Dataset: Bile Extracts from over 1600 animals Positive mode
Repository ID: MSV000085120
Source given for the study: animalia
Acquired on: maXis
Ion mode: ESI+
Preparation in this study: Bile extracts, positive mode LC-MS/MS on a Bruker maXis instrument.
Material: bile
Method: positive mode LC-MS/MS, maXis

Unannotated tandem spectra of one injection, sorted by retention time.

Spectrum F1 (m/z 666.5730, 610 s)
666.5823:999 226.9518:972 200.9543:442 158.9687:426 311.2996:257 135.0041:173 264.2725:155 270.9742:143 311.2767:138 256.9611:115 282.2850:113 362.9180:113 294.9343:102 430.9046:101 258.9220:85 216.9297:85 329.2360:69 325.1878:65 312.3136:64 394.8911:63 260.9142:58 404.9263:58 296.9974:57 175.9314:53 329.0779:53 197.9583:52 264.2418:52 396.8810:52

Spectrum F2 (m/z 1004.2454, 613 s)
1004.2505:999 226.9525:429 362.9247:140 430.9053:140 336.9290:61 158.9587:61 218.9241:61 498.8898:60 216.9227:57 394.8855:51 294.9522:50 460.8659:48 301.0015:44 200.9639:40 437.1870:39 472.9074:38 603.5645:35 227.9566:34 294.9245:34 300.0612:32 566.8864:32 396.9115:31 579.1738:30 355.0474:30 598.9954:29 357.0742:28 804.4863:28 973.5989:27 226.9016:27 990.7903:27 634.8863:26 530.8645:26 465.8736:25 299.0610:24 378.8954:24 662.8489:24

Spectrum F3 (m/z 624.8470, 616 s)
622.0291:999 216.9230:354 226.9518:336 158.9635:216 623.0323:213 540.0019:183 218.9166:128 622.9846:94 200.9517:75 340.3492:64 621.9161:60 477.9837:59 455.9842:58 475.9835:56 311.2871:52 415.9795:44 558.0226:44 539.9622:41 421.2284:35 227.9523:34 289.9393:34 352.9014:32 413.9723:31 264.2711:31 477.8443:31 286.9868:30 134.9866:29 413.9269:28 270.9614:28 149.0209:25 102.0982:25 218.8832:24 217.0923:22 252.9706:22 295.0810:22 455.9076:22

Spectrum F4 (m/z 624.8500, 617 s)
622.0286:999 226.9529:370 158.9653:267 216.9195:260 200.9538:188 540.0068:177 623.0162:167 477.9804:123 558.0023:108 218.9158:83 340.3598:69 311.2939:63 415.9468:57 413.9759:56 282.9441:50 621.8979:48 393.9459:46 216.8731:44 413.9541:43 476.0011:42 455.9725:41 226.9112:38 411.9557:37 352.8972:37 539.8897:35 541.0179:34 457.9916:34 268.9799:33 332.9451:33 622.9446:32 135.0073:31 245.8918:30 478.9938:29 354.9570:29 539.9478:28 559.0337:28

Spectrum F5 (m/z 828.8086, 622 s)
226.9527:999 216.9248:467 158.9653:200 420.8878:177 352.8858:175 354.8872:155 135.0030:142 218.9195:130 200.9538:122 270.9801:122 430.9012:117 294.9322:95 336.9288:91 362.9180:87 363.9087:71 216.8919:70 286.0463:64 353.9054:61 298.0131:61 422.8853:60 232.9061:50 204.0531:49 430.7610:49 643.9617:47 488.8755:43 256.9720:42 401.2654:42 420.7867:42 552.9555:42

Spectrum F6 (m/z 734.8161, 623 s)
226.9516:999 200.9533:196 158.9643:171 134.9989:106 260.9408:80 430.9018:64 162.0508:58 336.9729:55 244.8638:52 216.9232:52 270.9760:49 294.9409:47 176.0623:45 146.9843:43 382.9088:43 200.8728:42 363.0607:42 422.8889:42

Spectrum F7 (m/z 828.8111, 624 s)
226.9538:999 216.9183:324 158.9646:233 420.8850:216 200.9580:193 352.8916:160 218.9026:146 362.9178:141 135.0001:126 298.0219:110 294.9354:101 227.9627:91 488.8705:85 430.8964:77 216.8890:75 200.9330:74 363.9040:71 149.0198:70 158.9430:65 354.8734:62 540.8674:62 678.6094:62 194.1185:59 201.9650:57 150.9380:56 630.9634:55 192.1102:55 284.9276:54 115.0430:53

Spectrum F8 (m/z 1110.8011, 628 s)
226.9525:999 362.9211:502 430.9128:459 498.9086:226 634.8802:158 566.8860:151 702.8731:149 294.9307:143 158.9620:130 498.8578:122 216.9194:104 431.9305:86 678.5947:70 702.8137:62 430.8366:58 438.2133:53 200.9512:49 298.0276:49 270.9390:48 705.6375:47 463.1730:46 740.8419:46 632.9123:45 565.9238:45 363.8537:44 770.8622:43 838.8441:43 270.9771:42 336.9004:42 1108.1713:41 975.9275:40 320.9655:40 608.8831:40

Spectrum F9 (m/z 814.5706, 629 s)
678.6017:999 200.9533:475 679.6002:460 226.9512:414 270.9761:327 336.9209:267 680.6122:148 135.0021:139 404.9205:125 158.9679:124 680.5640:113 268.9467:83 216.9165:81 272.9797:77 200.9118:72 227.0826:64 406.9461:62 406.9163:57 540.8675:57 456.8305:56 681.6235:53 430.9296:52 545.2936:52 337.9339:52 478.3132:52 541.2255:51 336.8852:49 576.9485:49 362.9179:48 529.4471:47

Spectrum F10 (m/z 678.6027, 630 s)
200.9518:999 678.6002:605 270.9774:355 226.9539:282 135.0093:251 336.9258:175 158.9680:140 268.9419:61 202.9866:60 472.8701:60 203.0583:57 676.6137:54 272.9822:52 544.2743:52 265.2607:50 349.1833:47 676.5731:45 289.0022:42

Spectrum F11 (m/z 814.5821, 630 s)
678.5997:999 200.9517:609 679.6013:476 270.9775:413 226.9538:289 336.9304:203 680.6128:192 158.9657:150 679.5410:136 135.0065:135 362.9164:110 404.9131:99 269.9993:92 406.9539:79 678.4977:78 363.9268:75 811.6504:69 336.9734:66 216.9021:58 228.9425:57 252.2623:57 768.4341:57 202.9948:54 176.0695:51 216.9214:51 234.9211:51

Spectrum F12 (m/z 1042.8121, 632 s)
226.9533:999 362.9260:654 430.9094:526 566.8864:258 498.8871:215 294.9385:124 270.9689:97 298.0299:96 243.9436:93 336.9350:83 634.8698:79 227.9623:78 770.8263:72 702.8766:72 200.9533:66 431.9121:61 362.8407:60 499.8921:58 569.9445:56 284.8585:54 566.7169:53 433.9799:51 702.8497:50 824.5078:49 705.6005:48 216.9304:46 226.8719:45 428.9340:45 824.8986:45
